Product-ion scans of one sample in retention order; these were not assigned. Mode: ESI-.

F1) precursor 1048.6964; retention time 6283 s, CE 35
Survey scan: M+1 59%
#,m/z,RA
1,339.3371,5.7
2,452.3821,5.2
3,706.5938,20.4
4,707.6005,12.7
5,1012.6989,12.1
6,1013.7399,13.0
7,1030.6724,89.3
8,1031.6353,100.0

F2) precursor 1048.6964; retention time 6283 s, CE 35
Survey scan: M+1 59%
#,m/z,RA
1,706.5656,6.3
2,707.6210,15.4
3,708.6837,6.3
4,1013.6487,12.6
5,1014.6682,6.8
6,1031.6570,100.0
7,1032.6959,45.4

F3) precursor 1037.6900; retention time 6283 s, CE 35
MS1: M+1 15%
#,m/z,RA
1,693.6305,11.0
2,694.6007,14.3
3,695.5989,6.9
4,1000.6978,11.6
5,1001.7180,11.0
6,1018.0500,8.5
7,1018.6882,100.0
8,1019.6525,87.6

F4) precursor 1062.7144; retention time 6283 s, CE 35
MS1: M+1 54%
#,m/z,RA
1,353.3405,4.7
2,466.3298,4.5
3,706.5837,12.2
4,707.6198,9.1
5,720.6116,5.0
6,721.6665,5.5
7,1026.6335,6.6
8,1027.6826,14.6
9,1044.6846,66.0
10,1045.6830,100.0

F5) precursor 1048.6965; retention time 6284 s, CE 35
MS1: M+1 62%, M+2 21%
#,m/z,RA
1,339.2134,5.3
2,452.4000,5.7
3,706.6002,22.5
4,707.6029,13.9
5,1012.6410,12.2
6,1013.6731,14.2
7,1030.6831,100.0
8,1031.6631,93.4

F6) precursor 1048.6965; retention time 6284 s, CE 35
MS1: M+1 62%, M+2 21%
#,m/z,RA
1,339.2704,4.1
2,452.2917,4.7
3,453.3926,4.3
4,706.6039,7.1
5,707.6188,15.8
6,708.6714,9.2
7,1013.6353,10.2
8,1014.7305,12.4
9,1031.6206,100.0
10,1032.6648,85.8

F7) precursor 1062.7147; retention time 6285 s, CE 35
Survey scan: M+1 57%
#,m/z,RA
1,353.2971,7.1
2,466.4802,6.3
3,706.5984,14.6
4,707.6625,11.7
5,720.5692,4.9
6,804.6140,4.5
7,1026.6743,13.2
8,1027.7490,12.1
9,1044.6813,100.0
10,1045.7439,96.1

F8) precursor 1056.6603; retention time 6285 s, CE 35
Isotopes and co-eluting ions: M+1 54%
#,m/z,RA
1,452.4357,7.2
2,534.3774,5.4
3,692.6136,12.3
4,696.5571,5.6
5,714.5509,19.0
6,732.4495,6.7
7,816.4679,33.9
8,829.5967,13.1
9,1038.5649,100.0

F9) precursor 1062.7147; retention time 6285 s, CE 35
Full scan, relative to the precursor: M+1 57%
#,m/z,RA
1,353.3082,4.0
2,694.6806,8.3
3,707.6680,12.4
4,708.6230,4.1
5,1027.6833,12.2
6,1028.7443,6.8
7,1045.6593,100.0
8,1046.6549,73.6

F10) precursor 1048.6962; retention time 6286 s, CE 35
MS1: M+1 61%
#,m/z,RA
1,339.2701,4.4
2,452.3943,5.7
3,706.5674,22.0
4,707.5967,11.5
5,1012.6941,10.8
6,1013.6406,11.3
7,1030.6597,100.0
8,1031.6593,75.3

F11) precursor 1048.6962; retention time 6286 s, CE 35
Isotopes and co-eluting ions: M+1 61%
#,m/z,RA
1,706.6426,6.7
2,707.5740,13.6
3,1013.6433,12.2
4,1014.7238,4.7
5,1031.7126,100.0
6,1032.6257,33.7

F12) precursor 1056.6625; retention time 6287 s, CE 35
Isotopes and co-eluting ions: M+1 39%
#,m/z,RA
1,452.4046,6.5
2,534.4642,4.9
3,692.4564,12.7
4,696.5294,4.4
5,714.5295,21.0
6,732.3752,5.7
7,802.5765,4.5
8,816.5115,29.8
9,829.5834,16.2
10,1038.5634,100.0

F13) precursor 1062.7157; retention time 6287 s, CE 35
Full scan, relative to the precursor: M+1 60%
#,m/z,RA
1,694.5698,6.9
2,706.6628,5.2
3,707.5811,10.7
4,1027.6552,13.2
5,1028.7429,5.1
6,1045.6575,100.0
7,1046.6625,55.8

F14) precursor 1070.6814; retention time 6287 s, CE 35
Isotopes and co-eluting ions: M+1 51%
#,m/z,RA
1,452.4807,12.1
2,706.7498,10.3
3,710.5535,5.2
4,728.6663,11.5
5,798.3667,11.3
6,816.3612,12.5
7,1052.5967,100.0

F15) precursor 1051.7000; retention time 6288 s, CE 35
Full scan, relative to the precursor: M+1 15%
#,m/z,RA
1,707.5986,8.9
2,708.6432,13.0
3,709.6063,4.9
4,1014.6680,11.6
5,1015.7621,8.8
6,1032.6577,100.0
7,1033.6353,60.5

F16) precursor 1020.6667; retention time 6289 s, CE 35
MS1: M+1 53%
#,m/z,RA
1,323.3589,8.1
2,693.9506,5.2
3,790.3490,4.4
4,847.7217,8.3
5,860.7944,5.3
6,942.6986,4.3
7,986.3351,4.5
8,986.9487,5.5
9,1003.5873,30.8
10,1004.5950,100.0

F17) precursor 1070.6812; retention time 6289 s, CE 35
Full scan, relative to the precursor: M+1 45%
#,m/z,RA
1,452.4584,12.0
2,705.6700,5.9
3,706.6683,20.5
4,710.4832,6.9
5,728.6569,26.0
6,746.4275,4.6
7,798.3508,4.5
8,816.5476,29.0
9,843.5428,6.3
10,1052.6659,100.0

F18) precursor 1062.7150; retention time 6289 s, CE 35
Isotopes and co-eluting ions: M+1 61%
#,m/z,RA
1,694.6239,6.1
2,706.7317,4.8
3,707.6362,9.2
4,721.6113,4.4
5,1027.6737,13.3
6,1028.7574,5.8
7,1045.6810,100.0
8,1046.7264,55.7

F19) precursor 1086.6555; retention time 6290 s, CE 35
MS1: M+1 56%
#,m/z,RA
1,339.3071,12.1
2,452.4316,15.7
3,706.5621,42.3
4,744.4286,8.2
5,832.3761,16.1
6,859.5140,5.6
7,874.4939,4.7
8,955.3781,5.1
9,1067.9095,21.5
10,1068.6008,100.0

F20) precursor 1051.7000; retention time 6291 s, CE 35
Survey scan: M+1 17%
#,m/z,RA
1,707.6382,8.1
2,708.6221,11.5
3,1014.6383,10.3
4,1015.7709,7.5
5,1032.6672,100.0
6,1033.6541,61.2

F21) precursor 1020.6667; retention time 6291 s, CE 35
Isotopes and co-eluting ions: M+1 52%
#,m/z,RA
1,452.3610,4.2
2,679.6484,8.7
3,693.4659,6.4
4,985.7004,9.6
5,1003.5651,100.0
6,1004.5778,33.5

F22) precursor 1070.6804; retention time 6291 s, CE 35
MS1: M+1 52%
#,m/z,RA
1,452.3353,9.7
2,534.4434,4.6
3,706.5511,12.5
4,710.6111,7.8
5,728.6033,21.9
6,816.5840,23.7
7,843.6290,10.2
8,1052.5989,100.0

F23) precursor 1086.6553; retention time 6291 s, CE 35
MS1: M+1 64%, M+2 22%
#,m/z,RA
1,339.3802,5.3
2,452.4582,9.7
3,706.6167,37.9
4,744.6332,9.1
5,762.4451,6.3
6,832.5286,13.5
7,859.3354,7.0
8,1068.5353,100.0

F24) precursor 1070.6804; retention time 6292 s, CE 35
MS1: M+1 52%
#,m/z,RA
1,453.4814,8.0
2,706.5635,9.3
3,707.5747,14.4
4,729.0328,13.6
5,729.7341,16.0
6,747.5353,8.2
7,817.5709,25.4
8,844.6230,13.9
9,1053.0806,22.9
10,1053.7041,100.0

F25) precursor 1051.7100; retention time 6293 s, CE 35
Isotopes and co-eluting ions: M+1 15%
#,m/z,RA
1,706.5834,4.4
2,707.6361,10.9
3,708.5773,13.0
4,709.5796,7.1
5,1014.7169,9.5
6,1015.6787,11.7
7,1032.6338,100.0
8,1033.6644,86.5

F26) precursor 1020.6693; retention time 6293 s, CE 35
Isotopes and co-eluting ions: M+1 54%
#,m/z,RA
1,452.4252,5.4
2,678.5692,14.6
3,692.5501,7.5
4,984.6802,13.4
5,1002.6021,100.0

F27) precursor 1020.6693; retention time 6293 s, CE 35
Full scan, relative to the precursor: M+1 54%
#,m/z,RA
1,339.2627,5.3
2,452.4482,6.8
3,678.5599,15.1
4,679.6013,6.5
5,692.5910,7.0
6,693.5656,4.2
7,984.6162,10.8
8,985.7056,8.7
9,1002.6104,100.0
10,1003.6382,76.3

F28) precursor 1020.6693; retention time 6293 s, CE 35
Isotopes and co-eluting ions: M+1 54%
#,m/z,RA
1,679.6412,9.5
2,680.6365,6.0
3,693.8961,4.3
4,694.7213,4.0
5,985.8053,6.1
6,986.7279,9.0
7,1003.6420,28.9
8,1004.7241,100.0

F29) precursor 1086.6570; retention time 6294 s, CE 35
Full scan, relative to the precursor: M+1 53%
#,m/z,RA
1,452.3359,8.8
2,564.1141,7.3
3,613.7188,5.4
4,706.5370,33.1
5,744.6437,12.3
6,810.6707,5.7
7,832.3756,18.5
8,859.3964,7.4
9,1067.9666,13.1
10,1068.6121,100.0

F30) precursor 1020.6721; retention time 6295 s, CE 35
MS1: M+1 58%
#,m/z,RA
1,339.3213,4.6
2,452.3631,6.1
3,678.5560,13.2
4,692.5477,7.1
5,984.6093,11.7
6,1002.6011,100.0

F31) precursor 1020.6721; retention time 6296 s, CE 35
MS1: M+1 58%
#,m/z,RA
1,339.2852,4.7
2,452.3908,6.9
3,678.5916,16.1
4,679.6246,8.7
5,692.6328,6.1
6,984.6141,10.2
7,985.6848,10.9
8,1002.6370,100.0
9,1003.6554,80.9

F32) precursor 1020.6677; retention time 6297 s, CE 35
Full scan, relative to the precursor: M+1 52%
#,m/z,RA
1,339.3315,5.0
2,452.3942,5.3
3,678.6207,14.8
4,692.5653,4.6
5,984.5316,13.4
6,1002.6273,100.0

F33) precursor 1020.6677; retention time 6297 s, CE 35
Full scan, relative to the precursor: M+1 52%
#,m/z,RA
1,339.2769,4.8
2,452.3876,6.2
3,678.6306,17.2
4,679.5692,8.1
5,692.6310,6.1
6,984.6224,11.8
7,985.7097,11.0
8,1002.6155,100.0
9,1003.6467,69.0

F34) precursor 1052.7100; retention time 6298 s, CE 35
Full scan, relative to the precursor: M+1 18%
#,m/z,RA
1,707.5621,6.9
2,708.7438,8.4
3,709.6064,10.6
4,710.5975,6.3
5,1015.7527,8.9
6,1016.7639,11.7
7,1032.9849,12.2
8,1033.7388,73.9
9,1034.6608,100.0

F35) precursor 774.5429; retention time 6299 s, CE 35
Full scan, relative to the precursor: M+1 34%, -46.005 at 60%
#,m/z,RA
1,296.1740,19.8
2,407.2913,100.0
3,450.5272,44.0
4,520.4587,48.2
5,547.1575,21.2
6,701.6499,36.0
7,715.4849,24.7
8,753.8096,30.8
9,759.7997,26.3
10,768.3738,14.6

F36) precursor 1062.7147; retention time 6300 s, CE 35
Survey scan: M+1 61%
#,m/z,RA
1,353.2396,4.9
2,466.3829,4.5
3,720.6780,16.9
4,1026.6299,14.2
5,1044.6565,100.0

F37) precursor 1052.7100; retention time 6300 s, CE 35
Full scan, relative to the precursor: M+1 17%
#,m/z,RA
1,708.5703,6.9
2,709.6450,8.6
3,710.6782,5.1
4,1016.6882,11.7
5,1032.6875,5.5
6,1033.7588,19.6
7,1034.6206,100.0

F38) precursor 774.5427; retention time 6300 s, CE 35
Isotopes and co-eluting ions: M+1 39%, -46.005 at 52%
#,m/z,RA
1,407.4452,49.4
2,417.2045,28.7
3,520.4141,100.0
4,532.6646,51.0
5,658.5774,25.5
6,668.9612,42.7
7,673.6794,29.5
8,694.8226,25.0
9,716.0165,24.6
10,756.3944,26.2

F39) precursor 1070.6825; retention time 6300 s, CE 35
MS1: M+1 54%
#,m/z,RA
1,706.5764,15.5
2,728.5613,23.2
3,729.6191,10.3
4,746.4887,7.6
5,816.4923,27.2
6,817.6157,14.6
7,843.5247,14.6
8,844.5500,8.8
9,1052.6425,100.0
10,1053.6028,69.5

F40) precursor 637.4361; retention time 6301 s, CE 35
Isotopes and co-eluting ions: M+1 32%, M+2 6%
#,m/z,RA
1,271.2286,81.5
2,283.2203,67.6
3,337.2546,58.7
4,387.4674,71.9
5,497.2731,100.0
6,508.7401,53.8
7,565.9079,42.2
8,599.3047,64.7
9,618.9710,89.5
10,619.7574,39.4

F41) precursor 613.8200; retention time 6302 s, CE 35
#,m/z,RA
1,526.1571,42.9
2,569.2682,100.0
3,598.2750,82.4

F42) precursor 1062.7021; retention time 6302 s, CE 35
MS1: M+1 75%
#,m/z,RA
1,720.5190,15.6
2,1026.6016,13.4
3,1044.6329,100.0

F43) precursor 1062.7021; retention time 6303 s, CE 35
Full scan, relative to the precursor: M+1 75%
#,m/z,RA
1,460.0488,11.2
2,658.4348,4.7
3,720.4194,12.0
4,721.2847,4.6
5,721.8890,16.4
6,983.6984,12.1
7,1027.3539,18.4
8,1044.6414,59.0
9,1045.7391,100.0
10,1047.1801,5.5

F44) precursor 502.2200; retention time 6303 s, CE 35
#,m/z,RA
1,416.0644,12.9
2,456.0831,100.0
3,458.2831,79.3
4,488.3632,32.2

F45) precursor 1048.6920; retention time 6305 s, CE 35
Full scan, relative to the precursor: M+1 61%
#,m/z,RA
1,452.4449,4.3
2,706.5812,20.2
3,794.5748,4.5
4,1012.7085,12.7
5,1030.6289,100.0

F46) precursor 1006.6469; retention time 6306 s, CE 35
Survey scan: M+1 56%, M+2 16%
#,m/z,RA
1,339.3418,4.1
2,452.4380,4.2
3,664.5050,17.6
4,970.7189,11.9
5,988.6205,100.0

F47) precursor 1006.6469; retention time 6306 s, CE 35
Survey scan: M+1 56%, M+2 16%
#,m/z,RA
1,339.3105,4.4
2,452.3942,4.6
3,664.4995,13.3
4,665.4908,14.7
5,970.5974,6.9
6,971.5471,13.9
7,988.6411,36.9
8,989.5668,100.0

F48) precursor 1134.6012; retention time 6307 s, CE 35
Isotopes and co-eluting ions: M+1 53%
#,m/z,RA
1,803.7593,27.1
2,944.3357,25.4
3,976.7689,45.8
4,987.6187,24.8
5,988.5637,36.3
6,1084.4316,33.5
7,1087.8823,100.0
8,1088.5793,63.0
9,1090.3073,30.9
10,1106.2452,44.2

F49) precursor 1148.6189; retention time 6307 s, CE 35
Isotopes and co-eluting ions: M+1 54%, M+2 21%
#,m/z,RA
1,609.2594,25.8
2,1002.1354,97.3
3,1033.7236,39.1
4,1057.8571,91.9
5,1059.5133,30.1
6,1088.2979,31.8
7,1101.7562,63.0
8,1102.4628,26.4
9,1117.5024,25.3
10,1124.8169,100.0

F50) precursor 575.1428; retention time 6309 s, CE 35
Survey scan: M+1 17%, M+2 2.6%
#,m/z,RA
1,501.1581,22.5
2,519.0892,5.7
3,530.3518,14.6
4,531.1533,100.0

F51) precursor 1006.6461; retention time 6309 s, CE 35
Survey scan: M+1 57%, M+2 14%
#,m/z,RA
1,339.3399,4.2
2,664.5364,24.6
3,970.6830,14.1
4,988.6376,100.0

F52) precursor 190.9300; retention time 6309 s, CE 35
#,m/z,RA
1,146.8202,100.0

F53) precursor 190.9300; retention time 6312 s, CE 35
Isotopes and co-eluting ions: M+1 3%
#,m/z,RA
1,146.9441,100.0

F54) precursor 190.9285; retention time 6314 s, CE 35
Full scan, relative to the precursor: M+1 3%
#,m/z,RA
1,146.8217,100.0

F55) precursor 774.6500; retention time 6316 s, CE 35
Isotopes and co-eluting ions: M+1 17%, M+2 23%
#,m/z,RA
1,336.8710,10.0
2,482.7101,41.0
3,627.9252,19.7
4,628.6617,100.0
5,684.6392,16.7
6,727.8704,11.5
7,728.9352,11.4
8,730.9815,8.4
9,750.7393,15.2
10,756.2230,24.1

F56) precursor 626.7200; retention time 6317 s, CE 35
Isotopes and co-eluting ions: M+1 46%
#,m/z,RA
1,334.8425,19.8
2,482.6590,38.5
3,535.7026,20.2
4,536.8250,75.4
5,552.7607,100.0
6,580.0023,20.6
7,580.9783,31.9
8,582.4258,84.2
9,583.5712,19.3
10,608.9283,25.6

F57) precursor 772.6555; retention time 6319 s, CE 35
#,m/z,RA
1,482.7601,21.8
2,627.7753,18.9
3,628.6075,100.0
4,684.3181,15.4
5,700.7307,21.6
6,727.8871,19.5
7,728.5257,12.4
8,730.3517,12.4
9,751.0370,15.2
10,756.2298,48.0

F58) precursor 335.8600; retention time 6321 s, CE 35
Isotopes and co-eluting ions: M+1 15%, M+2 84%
#,m/z,RA
1,189.2359,4.3
2,189.9955,27.9
3,190.9918,18.5
4,261.8967,14.4
5,289.8044,4.2
6,291.2218,14.1
7,291.8347,100.0
8,303.8561,4.7
9,317.7996,10.4

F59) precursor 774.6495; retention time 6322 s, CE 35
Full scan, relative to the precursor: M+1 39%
#,m/z,RA
1,628.5612,100.0
2,684.7503,32.6
3,706.9330,11.3
4,715.4810,12.0
5,727.6245,12.3
6,728.7639,26.4
7,730.4675,43.1
8,744.7338,16.7
9,756.5362,53.0
10,765.2010,14.0

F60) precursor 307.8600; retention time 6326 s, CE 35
#,m/z,RA
1,263.2256,9.9
2,263.8530,100.0
3,289.8780,15.0

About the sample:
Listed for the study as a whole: food metagenome, blank sample
MS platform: LTQ-FT (Thermo Fisher Scientific)
This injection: organism: food metagenome; food: Natto
Project: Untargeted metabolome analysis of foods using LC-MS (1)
